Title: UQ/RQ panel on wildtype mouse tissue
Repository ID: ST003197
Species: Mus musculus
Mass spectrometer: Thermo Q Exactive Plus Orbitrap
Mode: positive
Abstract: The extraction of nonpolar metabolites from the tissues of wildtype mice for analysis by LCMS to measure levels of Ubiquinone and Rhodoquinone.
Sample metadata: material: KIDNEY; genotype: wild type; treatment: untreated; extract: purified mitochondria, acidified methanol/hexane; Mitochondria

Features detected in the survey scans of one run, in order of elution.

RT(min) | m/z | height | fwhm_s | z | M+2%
1.00 | 810.525 | 9.5e4 | 29 | - | -
1.00 | 866.451 | 3.8e4 | 3 | - | -
1.01 | 875.733 | 4.3e4 | 21 | - | -
1.01 | 600.506 | 3.9e4 | 3 | - | -
1.02 | 861.552 | 3.9e4 | 2 | - | -
1.02 | 786.623 | 5.2e4 | 1 | - | -
1.03 | 965.489 | 3.4e4 | 63 | - | -
1.03 | 878.590 | 4.9e4 | 9 | - | -
1.04 | 782.503 | 6.0e4 | 2 | - | -
1.04 | 722.504 | 4.7e4 | 6 | - | -
1.04 | 855.583 | 4.4e4 | 1 | - | -
1.04 | 783.488 | 3.7e4 | 1 | - | -
1.04 | 688.521 | 5.0e4 | 3 | 1 | -
1.05 | 806.513 | 1.5e5 | 11 | - | -
1.05 | 600.508 | 3.4e4 | 1 | - | -
1.06 | 835.519 | 3.5e4 | 2 | - | -
1.06 | 806.488 | 1.5e5 | 1 | - | -
1.06 | 762.594 | 7.5e4 | 6 | - | -
1.06 | 678.476 | 4.5e4 | 5 | - | -
1.06 | 769.330 | 6.7e4 | 2 | - | -
1.07 | 600.485 | 3.5e4 | 1 | - | -
1.07 | 613.180 | 3.5e4 | 209 | - | -
1.07 | 644.497 | 6.6e4 | 4 | 1 | -
1.07 | 876.546 | 6.0e4 | 7 | - | -
1.07 | 845.557 | 3.7e4 | 3 | - | -
1.08 | 768.789 | 6.7e4 | 6 | - | -
1.08 | 618.349 | 4.7e4 | 2 | - | -
1.08 | 866.470 | 3.5e4 | 6 | - | -
1.08 | 610.183 | 1.5e5 | 207 | - | -
1.08 | 731.617 | 7.4e4 | 72 | - | -
1.08 | 807.492 | 7.6e4 | 2 | - | -
1.08 | 634.450 | 4.5e4 | 6 | 1 | -
1.08 | 811.515 | 4.4e4 | 12 | - | -
1.09 | 620.442 | 3.7e4 | 1 | - | -
1.10 | 769.444 | 1.0e5 | 2 | - | -
1.10 | 860.516 | 6.2e4 | 12 | - | -
1.10 | 807.513 | 6.9e4 | 1 | - | -
1.11 | 600.465 | 5.7e4 | 1 | - | -
1.11 | 834.508 | 6.0e4 | 12 | - | -
1.12 | 783.488 | 3.8e4 | 6 | - | -
1.12 | 807.491 | 7.8e4 | 2 | - | -
1.12 | 876.562 | 5.7e4 | 1 | - | -
1.13 | 903.594 | 4.4e4 | 13 | - | -
1.13 | 949.526 | 4.0e4 | 1 | - | -
1.13 | 835.514 | 3.9e4 | 4 | - | -
1.13 | 769.444 | 1.0e5 | 1 | - | -
1.13 | 811.510 | 4.1e4 | 2 | - | -
1.14 | 931.603 | 3.7e4 | 6 | - | -
1.14 | 829.542 | 4.6e4 | 38 | - | -
1.14 | 878.594 | 4.0e4 | 5 | - | -
1.15 | 800.546 | 4.5e4 | 1 | - | -
1.15 | 810.527 | 9.7e4 | 3 | - | -
1.15 | 835.520 | 4.6e4 | 7 | - | -
1.17 | 845.561 | 3.8e4 | 5 | - | -
1.17 | 860.516 | 6.1e4 | 5 | - | -
1.17 | 807.513 | 7.2e4 | 3 | - | -
1.17 | 943.480 | 3.7e4 | 7 | - | -
1.18 | 876.546 | 5.3e4 | 10 | - | -
1.18 | 813.675 | 4.8e4 | 2 | - | -
1.19 | 855.569 | 4.5e4 | 1 | - | -
1.19 | 844.470 | 3.8e4 | 7 | - | -
1.19 | 876.556 | 4.6e4 | 1 | - | -
1.20 | 782.482 | 6.2e4 | 1 | - | -
1.20 | 863.581 | 6.7e4 | 91 | - | -
1.20 | 786.601 | 5.1e4 | 37 | - | -
1.21 | 768.788 | 7.1e4 | 44 | - | -
1.21 | 800.550 | 4.6e4 | 2 | - | -
1.21 | 810.505 | 1.0e5 | 3 | - | -
1.22 | 762.595 | 7.0e4 | 11 | - | -
1.22 | 861.542 | 4.1e4 | 1 | - | -
1.23 | 614.481 | 6.0e4 | 3 | - | -
1.24 | 878.594 | 3.9e4 | 3 | - | -
1.25 | 810.527 | 9.6e4 | 2 | - | -
1.25 | 782.504 | 5.9e4 | 2 | - | -
1.25 | 763.613 | 3.5e4 | 2 | - | -
1.25 | 760.602 | 3.7e4 | 2 | - | -
1.25 | 782.481 | 5.9e4 | 2 | - | -
1.27 | 600.508 | 3.6e4 | 13 | - | -
1.27 | 813.685 | 4.8e4 | 3 | - | -
1.27 | 620.435 | 3.5e4 | 11 | - | -
1.28 | 860.518 | 5.8e4 | 4 | - | -
1.28 | 855.579 | 4.0e4 | 8 | - | -
1.28 | 762.616 | 7.8e4 | 4 | - | -
1.29 | 810.527 | 9.8e4 | 1 | - | -
1.29 | 845.561 | 3.8e4 | 6 | - | -
1.29 | 782.505 | 6.0e4 | 9 | - | -
1.30 | 803.582 | 5.2e4 | 77 | - | -
1.30 | 763.615 | 3.8e4 | 5 | - | -
1.31 | 783.487 | 3.7e4 | 6 | - | -
1.31 | 800.544 | 5.0e4 | 8 | - | -
1.32 | 835.519 | 4.3e4 | 4 | - | -
1.32 | 782.482 | 5.8e4 | 1 | - | -
1.32 | 834.509 | 6.8e4 | 14 | - | -
1.33 | 931.606 | 3.5e4 | 3 | - | -
1.34 | 813.699 | 4.5e4 | 5 | - | -
1.35 | 760.600 | 4.9e4 | 4 | - | -
1.35 | 876.545 | 5.0e4 | 5 | - | -
1.35 | 845.564 | 3.7e4 | 11 | - | -
1.36 | 834.249 | 4.7e4 | 39 | - | -
1.36 | 903.594 | 4.2e4 | 4 | - | -
1.37 | 782.553 | 4.8e4 | 1 | - | -
1.37 | 876.560 | 4.6e4 | 4 | - | -
1.37 | 878.592 | 3.8e4 | 17 | - | -
1.39 | 600.508 | 3.7e4 | 8 | - | -
1.40 | 860.518 | 6.1e4 | 6 | - | -
1.40 | 762.594 | 6.9e4 | 1 | - | -
1.41 | 914.567 | 3.5e4 | 11 | - | -
1.41 | 813.704 | 3.8e4 | 3 | - | -
1.43 | 837.535 | 4.7e4 | 4 | - | -
1.43 | 844.478 | 4.4e4 | 3 | - | -
1.43 | 813.684 | 3.9e4 | 1 | - | -
1.44 | 762.617 | 7.3e4 | 4 | - | -
1.44 | 931.595 | 3.6e4 | 2 | - | -
1.44 | 834.505 | 6.1e4 | 1 | - | -
1.45 | 876.548 | 3.8e4 | 3 | - | -
1.45 | 672.525 | 5.2e4 | 3 | 1 | -
1.46 | 813.710 | 3.5e4 | 2 | - | -
1.46 | 834.518 | 6.1e4 | 1 | - | -
1.46 | 800.548 | 4.4e4 | 5 | - | -
1.47 | 762.594 | 6.2e4 | 1 | - | -
1.48 | 782.507 | 5.4e4 | 1 | 1 | -
1.49 | 834.531 | 6.0e4 | 4 | - | -
1.49 | 835.513 | 3.9e4 | 3 | - | -
1.49 | 903.596 | 3.8e4 | 6 | - | -
1.49 | 762.617 | 7.4e4 | 4 | 1 | -
1.49 | 800.550 | 4.1e4 | 7 | - | -
1.50 | 812.527 | 1.2e5 | 2 | - | -
1.50 | 605.544 | 5.8e4 | 115 | - | -
1.51 | 876.542 | 4.2e4 | 2 | 1 | -
1.51 | 931.594 | 4.0e4 | 3 | - | -
1.53 | 934.532 | 6.9e4 | 42 | - | -
1.53 | 876.562 | 4.7e4 | 2 | - | -
1.53 | 738.539 | 3.7e4 | 1 | - | -
1.54 | 836.523 | 5.5e4 | 1 | - | -
1.54 | 834.507 | 5.9e4 | 2 | - | -
1.55 | 853.535 | 5.5e4 | 2 | - | -
1.56 | 931.585 | 3.5e4 | 3 | - | -
1.56 | 762.594 | 6.1e4 | 3 | - | -
1.56 | 786.516 | 5.8e4 | 24 | - | -
1.56 | 812.504 | 1.2e5 | 1 | - | -
1.57 | 876.553 | 3.6e4 | 1 | - | -
1.58 | 636.551 | 3.6e4 | 15 | - | -
1.59 | 738.538 | 3.7e4 | 3 | - | -
1.59 | 812.529 | 1.1e5 | 3 | - | -
1.59 | 876.550 | 3.8e4 | 2 | 1 | -
1.60 | 844.473 | 4.4e4 | 24 | - | -
1.60 | 835.501 | 3.5e4 | 2 | - | -
1.60 | 931.602 | 3.5e4 | 4 | - | -
1.60 | 835.514 | 4.4e4 | 10 | - | -
1.60 | 829.536 | 3.9e4 | 3 | - | -
1.62 | 927.529 | 3.5e4 | 24 | - | -
1.63 | 903.595 | 3.6e4 | 19 | - | -
1.64 | 876.555 | 3.6e4 | 1 | - | -
1.65 | 782.554 | 7.9e4 | 14 | - | -
1.66 | 844.489 | 4.3e4 | 2 | - | -
1.66 | 762.616 | 7.0e4 | 10 | 1 | -
1.66 | 860.525 | 6.4e4 | 27 | - | -
1.66 | 762.595 | 5.8e4 | 1 | - | -
1.67 | 829.542 | 4.5e4 | 2 | - | -
1.67 | 861.548 | 4.1e4 | 50 | - | -
1.67 | 913.584 | 7.1e4 | 188 | - | -
1.67 | 812.512 | 1.3e5 | 4 | - | -
1.67 | 844.505 | 5.1e4 | 3 | - | -
1.67 | 876.560 | 4.3e4 | 1 | - | -
1.67 | 813.525 | 7.0e4 | 17 | - | -
1.67 | 834.497 | 6.5e4 | 4 | - | -
1.68 | 927.516 | 3.9e4 | 3 | - | -
1.68 | 837.531 | 8.8e4 | 10 | - | -
1.68 | 838.524 | 8.1e4 | 23 | - | -
1.68 | 845.560 | 4.7e4 | 24 | - | -
1.69 | 825.471 | 8.6e4 | 10 | - | -
1.69 | 943.483 | 5.0e4 | 82 | - | -
1.69 | 944.481 | 4.8e4 | 16 | - | -
1.69 | 812.542 | 1.3e5 | 17 | - | -
1.69 | 878.592 | 3.7e4 | 4 | - | -
1.69 | 949.522 | 3.6e4 | 17 | - | -
1.70 | 826.467 | 6.8e4 | 13 | - | -
1.70 | 836.520 | 1.4e5 | 11 | - | -
1.70 | 834.486 | 6.6e4 | 1 | - | -
1.70 | 727.549 | 3.6e4 | 17 | - | -
1.70 | 782.555 | 9.6e4 | 4 | - | -
1.71 | 859.527 | 4.5e4 | 3 | - | -
1.72 | 945.480 | 3.8e4 | 4 | - | -
1.73 | 844.471 | 5.3e4 | 20 | - | -
1.73 | 859.538 | 4.1e4 | 2 | - | -
1.74 | 835.515 | 4.2e4 | 3 | - | -
1.75 | 834.259 | 3.6e4 | 1 | - | -
1.75 | 942.475 | 4.2e4 | 58 | - | -
1.76 | 860.514 | 5.9e4 | 8 | - | -
1.77 | 747.566 | 1.2e5 | 80 | - | -
1.77 | 927.527 | 3.7e4 | 7 | - | -
1.77 | 898.579 | 7.5e4 | 3 | 1 | -
1.77 | 858.607 | 6.9e4 | 2 | - | -
1.77 | 931.595 | 3.9e4 | 5 | - | -
1.77 | 837.532 | 4.4e4 | 7 | - | -
1.78 | 878.610 | 5.8e4 | 5 | - | -
1.78 | 829.543 | 4.4e4 | 6 | - | -
1.79 | 835.497 | 3.5e4 | 1 | - | -
1.82 | 813.531 | 5.8e4 | 3 | - | -
1.82 | 800.557 | 3.6e4 | 3 | - | -
